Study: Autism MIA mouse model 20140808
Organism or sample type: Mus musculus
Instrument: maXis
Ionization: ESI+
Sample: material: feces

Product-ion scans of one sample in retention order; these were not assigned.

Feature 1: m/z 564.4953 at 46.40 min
dominant (above 50% of base peak)	226.9578	562.4045	564.4954
intermediate (15-50%)	95.0857	111.0413	128.0718	135.1149	136.0550	137.0588	148.0876	158.9609	249.1690	264.0782	264.2688	270.0997	290.2833	294.9568	362.9782	394.3955	395.3240	414.3143	425.2898	425.7861	429.3138	430.9171	430.9510	486.2444	486.2838	517.2407	547.2021	547.5045	548.5611	560.5107	562.3622	562.4690	562.8704

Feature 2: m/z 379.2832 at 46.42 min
dominant (above 50% of base peak)	379.2820
minor (below 15%)	107.9680	108.0817	144.9226	145.8145	150.1685	157.0164	188.9265	242.9185	251.2164	280.8214	309.0964	319.2520	319.7584	325.0389	325.3509	364.9697	374.9903	375.6991	376.2621	377.2027	377.3505

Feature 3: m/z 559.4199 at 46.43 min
dominant (above 50% of base peak)	141.0849	173.1347	174.0884	204.0985	213.1681	216.1396	217.1992	252.0334	262.2458	266.2767	279.0947	284.2943	294.1002	299.1687	316.1737	321.1324	353.2325	360.1801	362.9099	375.1482	423.3113	425.2035	427.3260	441.3281	466.3653	488.4126	489.3711	490.4406	491.4451	493.8284	519.0103	551.3962	556.3426	557.2294	557.4305

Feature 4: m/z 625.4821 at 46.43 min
dominant (above 50% of base peak)	625.4738
intermediate (15-50%)	107.0835	138.0499	176.0221	176.1039	180.1029	202.1205	215.1367	216.1279	230.1338	271.1463	312.1840	315.2410	317.2105	318.9731	340.3506	341.1618	344.2234	353.2064	355.0736	371.1037	433.2821	473.2959	480.3472	489.1996	489.2319	512.1339	531.4371	562.8715	579.3174	580.2606	582.2740	584.8007	604.5148	622.3752	623.5853

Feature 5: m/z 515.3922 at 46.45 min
dominant (above 50% of base peak)	515.3890
intermediate (15-50%)	130.0894	176.0753	176.1096	185.8864	189.1620	215.1736	235.1507	237.1154	445.3862	447.2909	447.3607	461.3217	473.3100	474.3575	498.3514	499.3596	506.3601	512.4007	513.3625	513.4091
minor (below 15%)	117.0699	174.1282	217.1088	225.1053	381.3028	392.2628	427.3886	431.0138	451.1412	453.3486	465.0791	474.2881	512.2206

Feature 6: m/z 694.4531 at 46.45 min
dominant (above 50% of base peak)	694.4493
intermediate (15-50%)	104.1067	144.0744	273.1907	361.0381	573.4326	628.5060	691.4684	691.4836	691.5038	691.5175	692.5007
minor (below 15%)	176.9947	184.0780	280.1993	293.2184	353.2331	354.2918	413.2473	429.2323	551.3601	558.4940	572.4225	573.4993	585.4370	600.1592	608.3906	625.1895	625.4788	629.4137	684.4387	690.4889	691.8038	691.9490	692.3949	692.5704

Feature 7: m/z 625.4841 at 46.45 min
dominant (above 50% of base peak)	623.4511
intermediate (15-50%)	124.9410	162.0952	184.0771	185.9964	199.0850	202.1181	216.1401	219.1970	222.1241	226.8312	233.1425	259.1227	262.2272	264.2370	285.2445	290.2094	297.1814	317.1971	339.2738	353.2498	355.3518	371.1007	395.2774	415.6559	427.6682	451.2088	512.4007	523.4240	560.3894	610.4258	611.4106	623.3434	623.5379	623.6302	625.4818

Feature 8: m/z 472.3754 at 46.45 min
dominant (above 50% of base peak)	191.1225	216.1389	258.1818	259.1899	443.2821	472.3700
intermediate (15-50%)	129.0505	135.0112	136.1109	172.0771	188.1059	189.1210	191.1033	198.1266	201.1214	217.1440	218.1179	234.1548	235.1357	235.1599	265.9594	281.9061	296.3285	352.7141	402.0984	402.9322	425.3234	430.2009	441.3242	451.3440	452.2231	457.3073	458.9586	469.3262	470.3470	470.4117

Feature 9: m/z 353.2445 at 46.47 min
dominant (above 50% of base peak)	353.2433
intermediate (15-50%)	168.9873	184.0780	196.1168	200.1922	208.9110	250.9967	284.2818	295.2720	334.2713	344.7903	351.1860	351.2186
minor (below 15%)	123.1120	131.0644	132.0816	142.9574	220.1315	234.0758	264.2697	294.0876	296.2877	305.1181	306.8712	313.2892	316.3375	331.3331	332.3110	333.1453	333.2941	333.8824	334.7041	336.7480	349.3095

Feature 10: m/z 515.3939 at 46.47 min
dominant (above 50% of base peak)	515.3917
intermediate (15-50%)	225.1038	512.8286	513.3273	513.4147
minor (below 15%)	104.9872	141.0995	171.0641	177.0293	218.1577	230.1527	242.9163	262.9847	291.2132	312.1008	325.0687	341.2695	365.0356	372.2512	399.3602	400.3543	417.4583	431.3446	435.3473	449.0915	451.2009	471.2924	481.2855	495.7364	498.4319	499.3335	511.1013	512.3334	512.3657	512.4103	513.3735

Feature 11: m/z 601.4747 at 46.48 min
dominant (above 50% of base peak)	601.4756
intermediate (15-50%)	67.9696	181.0789	206.9431	215.0047	243.1178	248.1413	249.1259	253.1119	265.2889	284.2483	307.2231	315.2068	323.2000	325.1978	352.8041	377.2476	412.3711	450.1920	459.3043	469.9421	483.2732	501.8872	570.3424	586.4628	598.4910	599.4551	599.8964
minor (below 15%)	127.0705	266.2776	526.9790	531.4848	585.4520	599.2767

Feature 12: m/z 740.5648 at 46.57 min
dominant (above 50% of base peak)	184.0714	226.9541
intermediate (15-50%)	120.9614	123.0082	135.1152	146.9797	164.0097	185.0766	189.1675	197.9643	206.0324	218.1708	232.1326	264.2435	333.9366	359.8112	379.2813	429.3229	443.2151	461.3089	563.4910	603.4395	605.5559	607.8561	612.2762	669.5942	670.5474	671.5261	672.4332	674.5283	675.4479	683.6326	737.2540	737.4700	737.5275	738.5571

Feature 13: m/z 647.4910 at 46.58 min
dominant (above 50% of base peak)	647.4889
intermediate (15-50%)	216.0875	262.2531	645.4969
minor (below 15%)	54.9968	97.0955	149.0938	167.9883	217.1587	218.1062	262.2851	264.2679	268.2700	268.8762	331.0070	332.2164	362.9449	425.3726	437.2150	489.2843	498.8887	509.4601	509.5285	515.2203	515.8724	563.3163	578.4841	579.2900	603.4470	617.3793	623.9083	630.6188	632.4054	644.5262	645.3566	645.9080

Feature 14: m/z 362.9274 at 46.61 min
dominant (above 50% of base peak)	158.9656	226.9509
intermediate (15-50%)	178.8752	180.8486	209.1321	297.1025	297.1779	297.2499	321.2186	336.3171	339.2078	347.1754	361.1569	361.1968	361.2421
minor (below 15%)	102.9393	296.7975

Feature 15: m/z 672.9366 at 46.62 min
dominant (above 50% of base peak)	670.6053	672.9348
intermediate (15-50%)	120.9679	164.0113	197.1091	233.1546	295.2443	318.3171	339.0393	362.9486	417.8723	436.7128	457.3285	479.2087	509.4578	547.3612	557.3808	614.5169	617.0334	627.0910	629.5183	661.9196	664.4287	669.4272	669.4705	669.6159	669.9641	670.0684	670.5107	670.5388	670.9077	671.4307

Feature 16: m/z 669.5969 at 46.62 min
dominant (above 50% of base peak)	461.2104	603.5005	666.4857	667.4839	667.5363	669.5953
intermediate (15-50%)	107.9662	171.1263	234.9494	239.2328	239.8914	283.0189	301.2054	319.2224	323.2246	337.2404	338.1393	346.2424	417.3602	470.3598	479.2054	481.2944	505.3448	587.4111	599.7256	618.8623	662.4364	662.9431	665.5055	667.6052	667.8055	667.9773

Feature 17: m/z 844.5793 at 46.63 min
dominant (above 50% of base peak)	184.0737	661.5173	844.5712
intermediate (15-50%)	158.9662	178.0570	179.1812	184.1041	213.1628	233.1850	236.1366	275.0309	301.2123	314.2715	348.9449	349.9597	413.2675	421.3671	429.2981	433.3534	462.2232	501.1963	558.4939	628.4710	708.4569	721.8184	723.7804	770.8212	777.2606	781.4907	785.5022	799.2955	805.4800	822.5277	841.4719	841.5527	842.6672

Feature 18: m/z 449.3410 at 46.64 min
dominant (above 50% of base peak)	381.2968	447.2858
intermediate (15-50%)	139.9465	194.8818	212.1012	226.9556	257.2436	282.1895	353.8983	373.7901	379.2687	380.1447	380.3140	381.3485	382.3112	383.2986	390.2248	402.2572	407.3279	408.3218	425.3322	429.3716	446.2892	447.0320	449.3437
minor (below 15%)	188.0448	198.9276	231.1426	294.9365	328.9692	338.2813	354.2463	380.2650	383.3083	386.2363	391.2860

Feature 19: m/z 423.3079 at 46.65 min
dominant (above 50% of base peak)	353.2484	421.2192	423.3098
intermediate (15-50%)	89.0104	119.0856	126.0881	131.0890	133.0955	145.1023	151.0275	167.0718	184.0714	187.0917	187.1461	188.1403	193.1203	195.1123	196.2360	201.1601	202.1573	215.1331	304.2599	321.1433	325.2722	345.0441	354.2463	358.1454	360.0936	380.2960	384.3550	385.3459	391.3411	409.3551	421.1787	421.3175	421.3564

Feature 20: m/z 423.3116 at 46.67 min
dominant (above 50% of base peak)	421.2304	423.3054
intermediate (15-50%)	109.0680	134.9463	150.0785	180.0550	215.1791	240.9239	245.8843	257.2436	308.3036	318.7497	319.1509	326.2915	353.1730	353.2307	353.2594	354.2351	355.1376	357.1452	385.1742	391.3294	398.2790	402.3290	420.2306	421.1461	421.3257
minor (below 15%)	280.1257

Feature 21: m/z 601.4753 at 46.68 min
dominant (above 50% of base peak)	599.4676	601.4722
intermediate (15-50%)	118.0010	120.9656	142.0905	158.9585	164.1113	165.0858	198.9669	227.9433	232.9054	241.0319	241.1338	246.0714	302.7081	317.2037	321.2456	324.2008	334.2050	343.2145	379.2381	398.1917	409.3914	505.3441	533.4105	535.1800	555.2056	560.4026	562.3531	577.7061	598.4156	598.4885	598.5226	599.3450	599.3830	599.5133

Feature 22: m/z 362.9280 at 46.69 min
dominant (above 50% of base peak)	158.9608	226.9544
intermediate (15-50%)	81.9651	207.0584	214.2704	227.9707	274.2435	321.2188	325.2011	343.3257	344.2105	361.3633
minor (below 15%)	143.9098	163.0054	226.9870	284.2983	294.9405	307.1496	314.1378	346.2906	347.2979	361.2650

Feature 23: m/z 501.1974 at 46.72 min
dominant (above 50% of base peak)	226.9517
intermediate (15-50%)	107.0879	142.9501	158.9585	165.0811	196.0136	201.1187	218.1327	220.1756	227.9561	252.0025	294.9476	295.1044	343.2558	361.2726	362.9113	362.9243	362.9349	363.9344	365.0961	368.2374	401.3413	430.9314	431.3608	432.2181	435.3138	436.3225	437.2118	453.2810	457.2692	486.4122	498.3658	499.0088	499.1643	499.3520	499.4183

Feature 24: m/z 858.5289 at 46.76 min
dominant (above 50% of base peak)	790.5359	858.5269
intermediate (15-50%)	95.1031	120.9677	133.0978	141.1038	143.0830	172.0924	207.9996	210.0040	224.0036	226.9507	267.2738	331.2415	379.2535	381.2849	430.9158	443.2603	451.0432	487.2271	501.1954	502.1975	651.5415	652.5134	653.5529	666.4793	674.5218	680.4738	727.5750	786.5615	791.5606	797.5264	822.7316	841.9608	855.4057	855.6319

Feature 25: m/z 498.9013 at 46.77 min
dominant (above 50% of base peak)	158.9664	216.1309	226.9532	362.9330
intermediate (15-50%)	90.9778	97.8845	137.0518	138.1364	159.9728	188.1083	198.9752	227.9522	229.9590	233.0753	294.9363	297.9800	326.2554	355.2311	362.2172	363.9563	398.0606	422.3629	424.3512	430.9218	431.3554	467.3142	468.3816	478.2665	478.3796	480.4433	494.7481	495.8367	495.9563	496.2840	496.3802	497.3795

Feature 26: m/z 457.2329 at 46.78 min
dominant (above 50% of base peak)	455.2072	457.2308
intermediate (15-50%)	120.9676	142.9405	437.1968	455.3480
minor (below 15%)	116.0823	124.9351	153.1267	175.1372	177.0105	191.1873	198.9166	264.2434	270.3159	337.2728	337.3316	338.2782	344.1439	360.2639	361.2610	377.2818	378.2617	387.2419	388.2755	396.2504	411.3495	414.2682	415.2852	423.2631	438.2306	439.2221	443.5081

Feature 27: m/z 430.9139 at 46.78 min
dominant (above 50% of base peak)	226.9519
intermediate (15-50%)	90.9793	103.0988	149.1471	151.0962	158.9648	160.9655	193.1123	219.1439	263.2456	304.2603	313.2664	314.2677	353.2744	363.0185	365.3276	373.3141	375.2260	411.1519	428.3748	428.7297	429.1868	429.3064	429.3763
minor (below 15%)	165.0809	187.0974	194.1638	205.1513	208.7527	227.9675	228.9534	239.0913	296.0751	401.3290	428.3363	429.2156

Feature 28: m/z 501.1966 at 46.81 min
dominant (above 50% of base peak)	158.9634	226.9527	499.3661
intermediate (15-50%)	177.1193	188.1109	204.1022	227.9518	269.7642	277.1692	298.1974	300.0476	313.1909	322.1215	328.2350	373.2457	430.8990	441.3633	443.2871	452.3254	461.2114	467.3554	485.4003	498.3123	499.0095	501.2011
minor (below 15%)	164.9255	194.9991	499.3204

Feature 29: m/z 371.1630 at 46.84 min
dominant (above 50% of base peak)	371.1640
intermediate (15-50%)	117.0697	141.0921	163.1449	181.1266	190.0517	190.1669	191.1718	193.1453	203.1936	277.2776	292.9968	299.2310	301.1362	301.2052	324.3120	328.9983	368.4505
minor (below 15%)	147.1190	330.2799

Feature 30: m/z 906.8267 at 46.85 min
dominant (above 50% of base peak)	226.9471	430.9049	501.1793	509.2063	568.8984	702.8748	860.2695
intermediate (15-50%)	96.1182	104.1107	200.7604	227.9704	297.2908	307.9513	349.1973	362.9218	379.2461	381.2811	423.2996	498.9005	569.1804	569.3776	602.4112	629.4579	634.8862	637.1788	773.1852	779.4235	835.8510	840.6870	841.7020	847.1219	902.6055	902.9767	903.4788	903.5604	903.6622

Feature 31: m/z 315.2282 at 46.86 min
dominant (above 50% of base peak)	315.2296
intermediate (15-50%)	59.9104	158.9708	273.1012	295.7631	313.1472
minor (below 15%)	158.9332

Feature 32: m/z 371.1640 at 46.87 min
dominant (above 50% of base peak)	371.1651
intermediate (15-50%)	135.1118	161.1392	189.1615	215.1788	234.9000	244.0230	301.1977	301.2357	356.2359	368.4269	369.1563	369.2824
minor (below 15%)	141.0919	368.3353	369.3703

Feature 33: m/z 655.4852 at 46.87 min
dominant (above 50% of base peak)	164.0067	226.9516	655.4851
intermediate (15-50%)	135.0085	149.1370	158.9663	162.0922	216.1395	242.9215	265.2489	294.9737	319.2429	337.2759	338.2773	349.1780	379.9001	430.9093	453.1694	453.2160	462.3288	467.7918	510.4745	515.2297	587.4480	590.5027	611.2249	620.3356	620.4148	639.4819	642.6658	651.3501	651.9186	652.4594	652.9496	653.4715	653.4897

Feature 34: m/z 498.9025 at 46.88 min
dominant (above 50% of base peak)	158.9634	226.9517
intermediate (15-50%)	135.0803	186.0298	217.0909	220.1367	225.2255	228.2225	228.9530	243.9518	272.1855	312.2334	325.2363	333.2823	362.9378	365.3081	368.2098	396.3289	433.2203	461.2184	467.2764	496.3018	496.3806	497.3148	497.3838
minor (below 15%)	90.9721	107.0835	160.1138	219.1583	430.9162	431.3846	454.3602	466.3184	468.3430	495.5845	497.1794

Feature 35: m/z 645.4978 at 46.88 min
dominant (above 50% of base peak)	643.5245	645.4982
intermediate (15-50%)	164.9274	217.0792	237.0446	264.2770	286.9812	294.0833	305.0026	308.0522	315.2235	333.2532	349.1822	362.9203	371.1609	372.1772	373.1292	379.2621	381.2815	441.2240	463.2148	491.3396	529.3080	561.3900	568.2248	577.5244	578.5190	611.3014	615.3838	627.4486	629.6421	630.6204	641.4561	642.5290	643.4796	643.5672

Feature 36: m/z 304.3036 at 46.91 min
dominant (above 50% of base peak)	304.3058
intermediate (15-50%)	92.0564	109.0972	212.2345	221.1086	225.0078
minor (below 15%)	247.1207

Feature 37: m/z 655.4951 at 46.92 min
dominant (above 50% of base peak)	226.9552	591.4952	655.4921
intermediate (15-50%)	108.9352	158.9628	158.9886	164.0106	180.1138	198.9726	207.0066	216.9387	218.1735	243.0924	251.9611	274.9384	294.9413	307.2224	315.2333	315.2732	317.2003	318.1985	333.2389	379.2594	387.2611	430.3159	430.9097	446.8809	451.2089	517.2548	522.2549	585.4844	611.2723	620.9064	651.9045	653.4603	653.7692

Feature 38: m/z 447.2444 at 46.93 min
dominant (above 50% of base peak)	381.2917
intermediate (15-50%)	201.1717	315.2233	379.2544	380.2658	382.2982	403.2804	445.3272
minor (below 15%)	136.0595	157.0288	184.0443	219.1051	226.9534	242.9309	242.9619	329.2286	337.2834	341.0699	349.2673	365.7298	375.4100	378.0151	379.3152	381.1181	398.9257	402.9351	403.0788	407.3242	408.3375	410.1678	410.4175	412.3615	421.8233	425.3596	426.0238	444.3228

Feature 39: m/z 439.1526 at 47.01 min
dominant (above 50% of base peak)	216.9266	372.1646	437.2372	437.3257
intermediate (15-50%)	139.0633	148.9137	164.9170	167.1358	228.2763	269.0417	278.7293	305.1377	315.1667	358.0359	369.1563	371.1623	371.1987	372.0771	386.9200	399.1878	419.3316	424.0273	436.3751	436.4249	437.2050	439.1526
minor (below 15%)	416.0277

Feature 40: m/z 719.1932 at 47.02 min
dominant (above 50% of base peak)	133.0839	158.9638	226.9498	241.0347	315.2173	362.9221	380.2522	383.2077	430.9232	446.8760	515.2299	583.2188
intermediate (15-50%)	196.0770	248.8895	259.1219	284.1600	316.2337	316.2690	348.2906	371.1722	422.2440	448.7568	462.2091	463.2057	469.3672	498.9079	510.2724	523.0131	531.2305	587.1555	650.4167	650.4521	651.2137	655.1622	696.9104	717.5477
